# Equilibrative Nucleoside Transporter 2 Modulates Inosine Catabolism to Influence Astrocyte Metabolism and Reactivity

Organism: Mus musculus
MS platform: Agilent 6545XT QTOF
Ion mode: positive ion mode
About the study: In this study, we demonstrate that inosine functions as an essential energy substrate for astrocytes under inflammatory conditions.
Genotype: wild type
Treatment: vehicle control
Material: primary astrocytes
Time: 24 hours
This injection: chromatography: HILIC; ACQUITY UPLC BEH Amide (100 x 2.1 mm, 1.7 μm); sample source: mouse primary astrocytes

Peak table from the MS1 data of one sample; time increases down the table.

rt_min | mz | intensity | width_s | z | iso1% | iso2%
2.70 | 129.066 | 2.7e2 | 2 | - | - | -
2.71 | 420.014 | 1.1e3 | 10 | - | - | -
2.71 | 441.996 | 6.2e2 | 11 | - | - | -
2.71 | 117.110 | 5.2e2 | 43 | - | - | -
2.71 | 140.069 | 4.0e2 | 3 | - | - | -
2.71 | 156.077 | 3.5e2 | 12 | - | - | -
2.71 | 243.133 | 2.8e2 | 4 | - | - | -
2.72 | 242.133 | 6.7e2 | 4 | - | - | -
2.72 | 112.095 | 3.9e2 | 13 | - | - | -
2.72 | 105.954 | 3.3e2 | 7 | - | - | -
2.73 | 222.113 | 7.2e2 | 14 | - | - | -
2.73 | 251.982 | 5.6e2 | 19 | - | - | -
2.73 | 147.044 | 4.4e2 | 7 | - | - | -
2.73 | 169.133 | 4.4e2 | 15 | - | - | -
2.73 | 250.987 | 3.6e2 | 13 | - | - | -
2.73 | 211.134 | 3.5e2 | 11 | - | - | -
2.73 | 142.032 | 3.4e2 | 2 | - | - | -
2.74 | 119.049 | 7.4e2 | 8 | - | - | -
2.74 | 217.063 | 6.4e2 | 11 | - | - | -
2.74 | 185.127 | 5.8e2 | 3 | - | - | -
2.74 | 136.062 | 5.7e2 | 3 | - | - | -
2.74 | 108.058 | 4.6e2 | 2 | - | - | -
2.74 | 134.098 | 3.6e2 | 4 | - | - | -
2.74 | 226.180 | 3.4e2 | 9 | - | - | -
2.74 | 103.955 | 8.8e2 | 16 | - | - | -
2.74 | 95.049 | 6.1e2 | 11 | - | - | -
2.74 | 112.076 | 5.6e2 | 29 | - | - | -
2.74 | 166.060 | 4.1e2 | 9 | - | - | -
2.74 | 99.099 | 3.3e2 | 5 | - | - | -
2.74 | 81.913 | 3.0e2 | 12 | - | - | -
2.76 | 316.981 | 1.2e3 | 13 | - | - | -
2.76 | 55.054 | 5.7e2 | 15 | - | - | -
2.76 | 108.081 | 4.6e2 | 44 | - | - | -
2.76 | 88.112 | 3.3e2 | 3 | - | - | -
2.76 | 276.101 | 3.2e2 | 6 | - | - | -
2.76 | 148.097 | 3.0e2 | 2 | - | - | -
2.78 | 73.084 | 7.6e2 | 10 | - | - | -
2.78 | 222.196 | 5.8e2 | 3 | - | - | -
2.78 | 463.977 | 5.1e2 | 11 | - | - | -
2.78 | 342.238 | 4.1e2 | 7 | - | - | -
2.78 | 105.954 | 3.5e2 | 3 | - | - | -
2.78 | 166.133 | 3.1e2 | 3 | - | - | -
2.78 | 457.968 | 2.6e2 | 5 | - | - | -
2.79 | 194.117 | 8.8e2 | 45 | - | - | -
2.79 | 174.160 | 7.8e2 | 5 | - | - | -
2.79 | 266.233 | 6.6e2 | 5 | - | - | -
2.79 | 153.138 | 6.2e2 | 42 | - | - | -
2.79 | 121.064 | 4.0e2 | 8 | - | - | -
2.79 | 479.951 | 3.9e2 | 8 | - | - | -
2.79 | 239.222 | 3.6e2 | 8 | - | - | -
2.80 | 332.956 | 6.8e2 | 12 | - | - | -
2.80 | 124.076 | 5.1e2 | 3 | - | - | -
2.80 | 128.126 | 4.7e2 | 3 | - | - | -
2.80 | 130.099 | 4.5e2 | 2 | - | - | -
2.80 | 82.914 | 3.1e2 | 3 | - | - | -
2.81 | 123.054 | 6.1e2 | 3 | - | - | -
2.81 | 115.086 | 4.8e2 | 3 | - | - | -
2.81 | 142.142 | 3.7e2 | 11 | - | - | -
2.82 | 195.122 | 4.2e2 | 12 | - | - | -
2.89 | 157.097 | 9.7e2 | 2 | - | - | -
2.91 | 128.953 | 1.2e3 | 11 | - | - | -
2.91 | 138.055 | 9.1e2 | 4 | - | - | -
2.92 | 144.927 | 7.8e2 | 5 | - | - | -
2.93 | 226.091 | 7.1e2 | 5 | - | - | -
2.93 | 250.126 | 3.7e2 | 3 | - | - | -
2.94 | 182.082 | 1.0e3 | 5 | - | - | -
2.94 | 165.054 | 9.2e2 | 5 | - | - | -
2.94 | 241.154 | 8.6e2 | 22 | - | - | -
2.94 | 84.996 | 2.7e2 | 3 | - | - | -
2.94 | 104.082 | 9.1e2 | 4 | - | - | -
2.94 | 74.096 | 6.3e2 | 7 | - | - | -
2.95 | 85.028 | 9.3e2 | 5 | - | - | -
2.95 | 91.054 | 5.1e2 | 19 | - | - | -
2.95 | 421.329 | 4.0e2 | 5 | - | - | -
2.95 | 196.144 | 3.6e2 | 4 | - | - | -
2.96 | 138.066 | 9.8e2 | 5 | - | - | -
2.96 | 332.956 | 6.7e2 | 10 | - | - | -
2.96 | 129.102 | 5.7e2 | 21 | - | - | -
2.96 | 223.977 | 3.9e2 | 5 | - | - | -
2.96 | 140.002 | 3.6e2 | 4 | - | - | -
2.96 | 124.086 | 3.5e2 | 5 | - | - | -
2.97 | 122.081 | 1.2e3 | 20 | - | - | -
2.97 | 201.101 | 5.5e2 | 6 | - | - | -
2.97 | 95.086 | 4.8e2 | 5 | - | - | -
2.97 | 124.076 | 4.3e2 | 6 | - | - | -
2.97 | 427.377 | 3.9e2 | 5 | - | - | -
2.97 | 189.018 | 3.8e2 | 8 | - | - | -
2.97 | 113.060 | 3.7e2 | 3 | - | - | -
2.97 | 162.113 | 3.6e2 | 10 | - | - | -
2.97 | 217.063 | 3.6e2 | 5 | - | - | -
2.97 | 121.040 | 3.4e2 | 4 | - | - | -
2.97 | 149.024 | 3.4e2 | 4 | - | - | -
2.98 | 119.089 | 4.6e2 | 19 | - | - | -
2.98 | 199.195 | 3.8e2 | 5 | - | - | -
2.98 | 144.102 | 2.4e2 | 5 | - | - | -
2.99 | 141.066 | 1.0e3 | 5 | - | - | -
2.99 | 104.071 | 9.9e2 | 19 | - | - | -
2.99 | 463.977 | 6.4e2 | 9 | - | - | -
2.99 | 479.952 | 5.0e2 | 5 | - | - | -
2.99 | 210.196 | 2.9e2 | 5 | - | - | -
2.99 | 316.982 | 1.1e3 | 12 | - | - | -
2.99 | 106.087 | 7.3e2 | 12 | - | - | -
2.99 | 441.995 | 6.5e2 | 8 | - | - | -
3.00 | 261.088 | 7.9e2 | 4 | - | - | -
3.00 | 359.124 | 6.4e2 | 11 | - | - | -
3.00 | 277.062 | 5.9e2 | 3 | - | - | -
3.00 | 375.098 | 3.4e2 | 6 | - | - | -
3.01 | 567.008 | 3.9e2 | 6 | - | - | -
3.01 | 237.196 | 2.9e2 | 4 | - | - | -
3.02 | 273.016 | 8.4e2 | 5 | - | - | -
3.02 | 670.041 | 6.9e2 | 5 | - | - | -
3.02 | 485.429 | 4.0e2 | 7 | - | - | -
3.02 | 150.000 | 3.8e2 | 3 | - | - | -
3.02 | 430.160 | 2.9e2 | 6 | - | - | -
3.03 | 420.014 | 1.1e3 | 6 | - | - | -
3.03 | 501.065 | 9.5e2 | 3 | - | - | -
3.03 | 435.984 | 4.9e2 | 7 | - | - | -
3.03 | 817.037 | 3.8e2 | 3 | - | - | -
3.03 | 560.998 | 2.4e2 | 3 | - | - | -
3.04 | 163.972 | 1.1e3 | 6 | - | - | -
3.04 | 795.057 | 8.1e2 | 3 | - | - | -
3.04 | 648.059 | 5.7e2 | 3 | - | - | -
3.04 | 626.078 | 5.6e2 | 2 | - | - | -
3.04 | 85.910 | 5.5e2 | 20 | - | - | -
3.04 | 376.050 | 4.1e2 | 3 | - | - | -
3.04 | 545.027 | 7.1e2 | 4 | - | - | -
3.04 | 294.999 | 6.3e2 | 9 | - | - | -
3.04 | 288.984 | 5.7e2 | 7 | - | - | -
3.04 | 413.998 | 5.1e2 | 6 | - | - | -
3.04 | 310.966 | 4.5e2 | 10 | - | - | -
3.04 | 483.414 | 2.9e2 | 6 | - | - | -
3.05 | 268.090 | 3.1e2 | 5 | - | - | -
3.06 | 83.911 | 1.2e3 | 22 | - | - | -
3.06 | 102.091 | 9.7e2 | 10 | - | - | -
3.06 | 164.128 | 8.5e2 | 8 | - | - | -
3.06 | 457.967 | 3.6e2 | 7 | - | - | -
3.06 | 81.913 | 3.3e2 | 17 | - | - | -
3.07 | 131.118 | 7.6e2 | 5 | - | - | -
3.07 | 271.158 | 4.7e2 | 8 | - | - | -
3.07 | 108.080 | 3.8e2 | 18 | - | - | -
3.08 | 186.087 | 4.1e2 | 4 | - | - | -
3.09 | 95.060 | 5.3e2 | 20 | - | - | -
3.09 | 113.060 | 3.0e2 | 4 | - | - | -
3.09 | 107.086 | 2.9e2 | 4 | - | - | -
3.09 | 92.050 | 9.2e2 | 8 | - | - | -
3.09 | 186.160 | 8.2e2 | 5 | - | - | -
3.09 | 260.069 | 7.6e2 | 6 | - | - | -
3.09 | 118.123 | 3.0e2 | 6 | - | - | -
3.10 | 112.076 | 9.2e2 | 6 | - | - | -
3.10 | 123.055 | 8.5e2 | 7 | - | - | -
3.10 | 140.126 | 4.6e2 | 19 | - | - | -
3.10 | 186.197 | 3.7e2 | 14 | - | - | -
3.10 | 123.092 | 3.6e2 | 7 | - | - | -
3.10 | 330.232 | 3.4e2 | 11 | - | - | -
3.11 | 105.954 | 4.2e2 | 19 | - | - | -
3.11 | 84.996 | 3.9e2 | 4 | - | - | -
3.12 | 158.996 | 6.9e2 | 11 | - | - | -
3.12 | 153.138 | 6.4e2 | 20 | - | - | -
3.12 | 101.008 | 5.8e2 | 20 | - | - | -
3.12 | 237.196 | 3.6e2 | 12 | - | - | -
3.13 | 98.060 | 5.9e2 | 10 | - | - | -
3.13 | 169.133 | 3.3e2 | 6 | - | - | -
3.13 | 148.097 | 3.0e2 | 11 | - | - | -
3.13 | 93.057 | 2.6e2 | 7 | - | - | -
3.13 | 195.138 | 2.4e2 | 4 | - | - | -
3.13 | 73.085 | 9.4e2 | 22 | - | - | -
3.13 | 157.169 | 7.1e2 | 21 | - | - | -
3.13 | 139.051 | 5.9e2 | 9 | - | - | -
3.13 | 95.086 | 4.6e2 | 11 | - | - | -
3.13 | 79.054 | 3.3e2 | 7 | - | - | -
3.14 | 194.117 | 1.0e3 | 20 | - | - | -
3.14 | 204.135 | 5.1e2 | 9 | - | - | -
3.14 | 139.075 | 4.8e2 | 18 | - | - | -
3.14 | 239.223 | 4.7e2 | 20 | - | - | -
3.14 | 122.096 | 4.2e2 | 19 | - | - | -
3.14 | 149.024 | 4.2e2 | 10 | - | - | -
3.14 | 56.049 | 3.5e2 | 6 | - | - | -
3.15 | 55.054 | 4.7e2 | 19 | - | - | -
3.15 | 180.979 | 3.1e2 | 7 | - | - | -
3.15 | 251.982 | 2.9e2 | 7 | - | - | -
3.16 | 100.076 | 5.4e2 | 19 | - | - | -
3.16 | 229.155 | 4.3e2 | 18 | - | - | -
3.16 | 121.102 | 3.9e2 | 17 | - | - | -
3.16 | 186.112 | 3.5e2 | 4 | - | - | -
3.16 | 155.070 | 3.3e2 | 4 | - | - | -
3.16 | 225.206 | 3.0e2 | 6 | - | - | -
3.16 | 425.361 | 2.9e2 | 4 | - | - | -
3.17 | 99.099 | 6.0e2 | 13 | - | - | -
3.17 | 167.107 | 5.7e2 | 13 | - | - | -
3.17 | 262.981 | 5.5e2 | 9 | - | - | -
3.17 | 152.071 | 5.4e2 | 19 | - | - | -
3.17 | 77.038 | 4.5e2 | 20 | - | - | -
3.17 | 147.077 | 4.1e2 | 5 | - | - | -
3.17 | 247.003 | 3.5e2 | 6 | - | - | -
3.17 | 125.026 | 3.3e2 | 6 | - | - | -
3.17 | 113.060 | 3.2e2 | 5 | - | - | -
3.18 | 103.086 | 7.8e2 | 11 | - | - | -
3.18 | 143.019 | 6.9e2 | 11 | - | - | -
3.18 | 75.092 | 6.0e2 | 21 | - | - | -
3.18 | 184.180 | 4.9e2 | 20 | - | - | -
